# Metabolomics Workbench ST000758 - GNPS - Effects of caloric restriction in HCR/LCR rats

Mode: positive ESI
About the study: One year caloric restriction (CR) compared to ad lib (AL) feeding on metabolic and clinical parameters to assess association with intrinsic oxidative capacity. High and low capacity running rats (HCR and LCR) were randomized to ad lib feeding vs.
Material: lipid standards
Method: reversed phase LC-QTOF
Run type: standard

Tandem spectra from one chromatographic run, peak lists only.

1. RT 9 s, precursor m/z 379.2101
• 214.953:100
• 258.959:23
• 275.010:21
• 256.962:19
• 232.964:13
• 172.941:13
• 149.024:12
• 257.005:7
• 276.953:6
• 196.941:5
• 154.936:5
• 276.978:5
• 249.076:4
• 230.922:4
• 337.003:4
• 318.961:4
• 319.008:4
• 198.961:3
• 98.973:3
• 274.980:3
• 260.960:3
• 71.091:2
• 278.974:2
• 257.035:2
• 113.131:2
• 214.983:2
• 212.937:2
• 198.929:2
• 261.146:2
• 179.112:2
• 154.930:1
• 101.058:1
• 274.968:1
• 379.210:1
• 257.971:1
• 230.908:1

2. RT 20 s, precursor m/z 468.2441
• 433.182:100
• 451.194:70
• 217.094:52
• 173.072:30
• 155.062:19
• 389.159:18
• 323.154:16
• 283.160:15
• 261.117:9
• 235.106:8
• 345.136:8
• 388.233:6
• 451.336:5
• 111.038:5
• 129.046:3
• 199.086:3
• 127.074:3
• 345.122:2
• 327.127:2
• 141.082:2
• 89.056:2
• 407.962:1
• 203.848:1
• 127.102:1
• 371.231:1
• 133.081:1

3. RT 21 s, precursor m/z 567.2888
• 567.290:100
• 217.107:71
• 433.207:58
• 155.069:43
• 173.082:40
• 558.776:34
• 549.782:21
• 389.180:20
• 550.250:18
• 539.279:15
• 477.229:14
• 261.133:12
• 424.204:10
• 208.103:9
• 316.153:9
• 111.044:8
• 561.260:8
• 487.370:7
• 345.164:7
• 541.254:6
• 463.739:6
• 455.220:6
• 494.755:5
• 164.918:4
• 327.148:4
• 149.022:3
• 389.196:3
• 347.175:3
• 199.098:3
• 532.252:2
• 357.138:2
• 208.113:2

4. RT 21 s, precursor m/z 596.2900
• 269.001:100
• 515.009:59
• 186.996:45
• 433.197:45
• 579.259:44
• 173.082:42
• 432.031:32
• 299.022:27
• 217.103:27
• 433.003:26
• 561.270:25
• 476.951:23
• 155.082:23
• 484.149:17
• 399.289:16
• 345.156:14
• 407.012:10
• 389.182:10
• 535.838:6
• 415.348:5
• 408.972:5
• 368.958:5

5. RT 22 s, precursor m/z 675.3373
• 269.001:100
• 346.988:93
• 510.993:77
• 344.988:66
• 368.944:56
• 299.015:48
• 614.937:43
• 614.963:42
• 428.971:36
• 264.980:34
• 262.984:32
• 456.975:32
• 433.002:30
• 345.989:29
• 532.949:28
• 128.954:27
• 418.984:25
• 186.996:23
• 675.339:21
• 615.071:21
• 450.992:18
• 428.984:18
• 615.189:17
• 490.965:16
• 592.996:16
• 368.990:16
• 508.976:16
• 347.266:13
• 533.014:13
• 509.977:13
• 463.024:12
• 450.952:12
• 429.049:12
• 615.001:10
• 545.008:10
• 532.862:10

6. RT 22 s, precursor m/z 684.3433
• 268.997:100
• 623.950:72
• 186.995:60
• 684.352:48
• 433.200:48
• 602.003:47
• 541.941:46
• 344.988:41
• 515.012:37
• 624.009:36
• 292.957:35
• 572.261:31
• 104.992:30
• 520.151:29
• 520.244:29
• 478.974:28
• 602.185:27
• 520.073:27
• 649.317:21
• 624.022:20
• 623.921:20
• 299.019:19
• 389.187:19
• 520.268:18
• 504.009:18
• 490.965:18
• 432.991:18
• 466.937:17
• 671.176:17
• 187.999:15
• 355.071:15
• 541.990:15
• 501.038:14
• 437.979:13
• 192.074:13
• 274.137:13

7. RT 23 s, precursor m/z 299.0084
• 135.002:100
• 217.082:65
• 299.012:43
• 187.000:30
• 130.942:27
• 217.014:15
• 239.001:12
• 239.090:8
• 243.063:7
• 180.979:6
• 257.015:3
• 177.029:3
• 135.076:3
• 199.067:2
• 104.994:2
• 96.950:2
• 198.989:2

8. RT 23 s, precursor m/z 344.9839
• 262.982:100
• 344.986:75
• 104.993:26
• 180.978:4
• 285.072:3
• 328.084:2
• 328.203:2
• 263.115:2
• 280.991:1

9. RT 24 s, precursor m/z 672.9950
• 344.984:100
• 508.990:93
• 672.995:77
• 262.982:28
• 426.991:27
• 591.006:16
• 525.067:8
• 104.997:6
• 590.985:4
• 186.996:4
• 612.959:2

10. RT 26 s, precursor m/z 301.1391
• 180.978:100
• 198.988:15
• 241.033:10
• 284.289:8
• 240.998:7
• 104.993:4
• 187.996:4
• 284.177:4
• 132.935:3
• 186.995:3
• 240.905:3
• 219.089:2
• 245.057:2
• 219.062:2
• 181.088:2
• 255.162:2
• 241.050:2
• 188.996:2
• 258.081:2
• 88.111:2
• 128.952:2
• 140.016:1
• 260.072:1
• 106.003:1

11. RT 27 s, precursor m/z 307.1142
• 307.114:100
• 160.038:54
• 263.015:18
• 220.972:17
• 225.112:15
• 164.919:14
• 247.005:10
• 247.024:8
• 247.088:7
• 244.924:6
• 220.191:5
• 104.990:4
• 121.027:3
• 246.927:3
• 102.124:3
• 133.022:2
• 186.995:1
• 133.030:1

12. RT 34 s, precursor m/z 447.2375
• 447.242:100
• 59.062:17
• 430.189:10
• 105.066:4
• 388.187:3
• 60.068:3
• 387.157:3
• 387.196:3
• 189.074:2
• 416.216:1
• 59.090:1

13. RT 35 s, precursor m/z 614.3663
• 228.195:100
• 614.370:57
• 387.184:54
• 211.170:21
• 121.065:20
• 105.071:18
• 200.244:12
• 193.159:8
• 147.067:8
• 234.151:8
• 129.051:7
• 415.264:7
• 552.163:4
• 409.165:3
• 267.122:3

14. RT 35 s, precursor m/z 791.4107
• 387.181:100
• 388.184:96
• 404.207:54
• 405.211:52
• 267.123:12
• 105.070:8
• 121.065:5
• 268.126:5
• 369.168:3
• 281.103:3
• 147.064:2
• 106.073:2
• 282.106:1
• 370.169:1

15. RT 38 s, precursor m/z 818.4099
• 415.212:100
• 432.239:54
• 818.412:25
• 387.181:25
• 404.207:15
• 119.086:11
• 281.139:5
• 135.081:3
• 267.123:2
• 105.070:1
• 295.118:1
• 397.201:1

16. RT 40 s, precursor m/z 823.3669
• 437.193:100
• 823.367:24
• 409.162:22

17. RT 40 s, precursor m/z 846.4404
• 415.213:100
• 432.239:53
• 846.441:28
• 119.085:10
• 281.139:6
• 135.080:3
• 397.203:1
• 295.121:1

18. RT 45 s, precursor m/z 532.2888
• 118.086:100
• 532.288:77
• 452.392:20
• 119.085:14
• 515.378:10
• 470.127:9
• 409.997:9
• 102.129:7
• 279.858:7
• 415.219:6
• 515.350:6
• 460.958:5
• 415.206:4
• 165.089:4
• 118.037:3
• 116.069:3
• 104.072:3
• 119.104:2
• 118.023:2
• 118.110:2
• 57.071:2
• 118.121:1

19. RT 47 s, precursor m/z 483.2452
• 256.999:100
• 275.004:68
• 283.182:54
• 284.182:42
• 362.987:41
• 69.047:39
• 415.202:35
• 423.233:31
• 119.087:31
• 466.382:28
• 318.998:27
• 214.988:24
• 320.983:23
• 300.985:22
• 283.162:22
• 256.890:21
• 456.984:18
• 363.023:16
• 361.016:16
• 89.058:15
• 177.111:14
• 246.915:14
• 214.997:13
• 133.082:12
• 368.895:12
• 274.936:11
• 258.889:10
• 256.971:10
• 438.889:9
• 376.890:8
• 337.050:8
• 316.987:8
• 300.909:7
• 284.044:7
• 214.869:6
• 214.962:6

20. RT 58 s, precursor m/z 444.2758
• 102.129:100
• 444.275:30
• 175.916:20
• 172.942:11
• 427.328:8
• 384.026:8
• 427.207:6
• 427.365:6
• 253.991:5
• 217.959:5
• 177.128:4
• 323.978:4
• 130.932:3
• 59.060:3
• 399.252:2
• 231.250:2
• 172.979:1

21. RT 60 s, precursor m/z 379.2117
• 214.954:100
• 258.944:30
• 172.942:29
• 256.966:29
• 232.969:25
• 275.013:16
• 149.022:15
• 276.968:14
• 154.933:11
• 274.982:9
• 256.989:8
• 362.306:7
• 198.951:7
• 318.918:7
• 319.151:4
• 274.888:4
• 112.922:4
• 232.997:4
• 196.942:3
• 57.072:3
• 127.898:3
• 103.133:3
• 361.269:2
• 258.980:2

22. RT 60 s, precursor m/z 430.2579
• 88.113:100
• 430.254:57
• 413.237:10
• 301.173:5
• 413.320:2

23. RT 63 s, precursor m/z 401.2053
• 59.062:100
• 296.959:56
• 88.113:33
• 341.091:32
• 289.067:21
• 366.306:17
• 218.922:17
• 172.942:14
• 89.119:14
• 301.137:11
• 340.860:9
• 314.967:9
• 296.982:9
• 278.951:8
• 272.149:8
• 249.182:8
• 242.971:8
• 384.312:7
• 192.969:7
• 95.088:6
• 254.950:6
• 215.083:6
• 149.025:5
• 152.065:5
• 141.092:4
• 281.133:4
• 350.295:4
• 57.072:4
• 214.947:4
• 203.135:4

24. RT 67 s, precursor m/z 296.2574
• 149.023:100
• 296.255:21
• 279.160:13
• 205.084:9
• 121.029:6
• 166.010:4
• 279.237:3
• 184.018:2
• 167.033:2
• 240.078:2
• 57.072:2
• 219.142:1
• 74.934:1
• 65.043:1

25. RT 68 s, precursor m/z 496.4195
• 496.417:100
• 283.177:53
• 133.085:21
• 479.386:14
• 177.112:10
• 89.059:4
• 479.373:3
• 216.947:2
• 100.117:2

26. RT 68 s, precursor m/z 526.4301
• 526.429:100
• 327.205:32
• 509.406:15
• 133.084:12
• 239.144:3
• 273.943:2
• 177.123:2
• 227.201:1

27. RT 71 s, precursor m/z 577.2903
• 577.291:100
• 59.063:7
• 454.940:7
• 560.396:6
• 332.858:5
• 448.265:5
• 368.920:4
• 306.879:4
• 264.872:4
• 456.866:4
• 308.866:3
• 454.845:3
• 560.379:3
• 133.085:3
• 233.191:3
• 332.879:3
• 516.923:3
• 456.940:2
• 430.935:2
• 234.195:2
• 392.882:2
• 386.887:2
• 277.217:2
• 288.870:1
• 264.897:1
• 177.114:1
• 428.907:1
• 246.862:1

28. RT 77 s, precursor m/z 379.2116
• 214.954:100
• 149.024:27
• 256.964:24
• 232.967:22
• 257.002:21
• 172.942:14
• 258.966:13
• 379.211:13
• 275.016:11
• 258.940:10
• 274.971:9
• 196.944:9
• 337.024:6
• 319.009:5
• 154.931:5
• 276.972:5
• 276.953:5
• 257.964:4
• 249.070:4
• 73.068:3
• 214.987:3
• 361.202:3
• 127.895:3
• 130.935:2
• 318.972:2
• 293.018:2
• 121.029:2
• 112.920:2
• 101.062:1
• 198.959:1
• 71.087:1
• 129.913:1
• 55.059:1

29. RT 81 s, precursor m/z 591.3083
• 591.306:100
• 574.398:37
• 425.153:9
• 59.063:9
• 133.086:8
• 184.073:6
• 292.228:5
• 573.390:4
• 530.921:4
• 468.913:4
• 448.259:3
• 408.857:3
• 380.885:3
• 487.166:2
• 209.132:2
• 301.024:2
• 291.231:2
• 210.124:2
• 209.114:1
• 426.923:1
• 407.140:1
• 382.904:1
• 89.058:1
• 247.207:1
• 487.141:1
• 121.066:1
• 424.944:1

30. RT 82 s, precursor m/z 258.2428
• 258.242:100
• 230.248:63
• 240.235:34
• 157.016:19
• 98.976:16
• 241.123:8
• 241.146:8
• 241.005:7
• 223.175:6
• 212.233:5
• 240.193:5
• 57.074:5
• 241.219:4
• 207.031:4
• 241.188:3
• 223.976:3
• 223.064:3
• 212.241:3
• 225.037:3
• 215.962:3
• 88.115:2
• 190.997:2
• 58.075:2
• 147.118:2
• 240.293:2
• 217.018:2
• 72.051:2
• 187.109:2
• 175.033:2
• 158.991:2
• 55.059:2
• 71.953:2
• 71.088:1
• 116.984:1
• 241.019:1
• 241.168:1

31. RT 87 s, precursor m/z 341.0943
• 176.921:100
• 229.044:57
• 159.031:47
• 98.972:37
• 192.980:35
• 179.008:34
• 168.059:32
• 167.088:32
• 158.990:32
• 281.046:21
• 98.978:12

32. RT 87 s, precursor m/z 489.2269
• 489.223:100
• 249.118:59
• 105.073:46
• 369.202:32
• 119.050:30
• 211.066:16
• 384.954:5
• 383.159:5

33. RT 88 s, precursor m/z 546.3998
• 546.396:100
• 529.372:33
• 403.237:15
• 291.234:9
• 247.208:5
• 335.258:4
• 133.087:4
• 177.115:4
• 466.412:3
• 407.180:2
• 529.250:2
• 89.061:2
• 165.090:2
• 121.063:2
• 209.122:1
• 544.542:1
• 273.221:1
• 317.255:1
• 423.313:1
• 135.078:1

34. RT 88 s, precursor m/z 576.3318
• 576.330:100
• 88.113:41
• 496.427:4
• 349.927:2
• 559.372:2
• 496.440:2
• 456.201:2
• 231.176:2
• 133.089:1
• 263.878:1

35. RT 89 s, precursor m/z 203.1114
• 101.009:100
• 143.057:33
• 143.021:27
• 82.997:26
• 119.018:22
• 161.068:17
• 185.043:14
• 119.039:12
• 155.100:10
• 143.074:10
• 125.015:6
• 111.004:3

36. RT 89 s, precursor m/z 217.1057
• 98.976:100
• 217.108:95
• 157.020:38
• 158.017:28
• 173.081:28
• 111.044:13
• 155.070:12
• 147.082:9
• 81.070:7
• 158.998:5
• 175.028:3
• 125.062:3

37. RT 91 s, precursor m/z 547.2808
• 547.277:100
• 59.062:24
• 530.376:19
• 119.085:7
• 133.086:4
• 404.238:4
• 442.982:3
• 406.930:3
• 292.234:3
• 443.013:2
• 209.115:2
• 364.975:2
• 320.945:2
• 291.231:2
• 89.062:2
• 121.061:2
• 424.933:1
• 382.937:1
• 364.906:1

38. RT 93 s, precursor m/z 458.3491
• 458.346:100
• 441.321:84
• 315.179:39
• 133.086:8
• 291.231:7
• 335.262:7
• 121.064:7
• 165.091:5
• 247.203:4
• 209.114:3
• 89.060:3
• 177.112:2
• 85.099:2
• 361.325:1
• 317.246:1
• 173.139:1
• 71.086:1
• 149.098:1
• 145.905:1
• 252.937:1
• 57.073:1
• 177.127:1

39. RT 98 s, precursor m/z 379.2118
• 214.954:100
• 256.964:36
• 232.968:23
• 149.021:21
• 172.943:16
• 258.960:13
• 337.006:12
• 275.007:12
• 258.937:11
• 274.971:10
• 276.978:10
• 257.971:8
• 276.955:8
• 318.998:7
• 319.148:7
• 257.009:7
• 292.987:6
• 198.960:4
• 98.976:4
• 335.006:4
• 318.946:4
• 154.932:4
• 214.987:4
• 247.007:3
• 199.034:3
• 196.950:3
• 336.979:3
• 258.977:3
• 294.983:3
• 261.143:2
• 228.989:2
• 112.922:2
• 196.960:2
• 297.007:2
• 55.057:2
• 274.890:1

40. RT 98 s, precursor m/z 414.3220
• 397.294:100
• 271.152:70
• 414.317:53
• 88.113:16
• 165.090:13
• 121.063:12
• 379.356:6
• 102.128:6
• 354.232:6
• 247.208:4
• 267.130:4
• 361.310:4
• 397.223:4
• 250.968:3
• 209.115:3
• 231.923:3
• 227.142:3
• 397.353:3
• 396.284:3
• 291.226:3
• 102.135:3
• 89.059:3
• 396.019:2
• 93.070:2
• 291.261:2
• 85.102:2
• 71.087:2
• 77.042:1
• 133.092:1
• 57.075:1
• 397.249:1
• 341.027:1
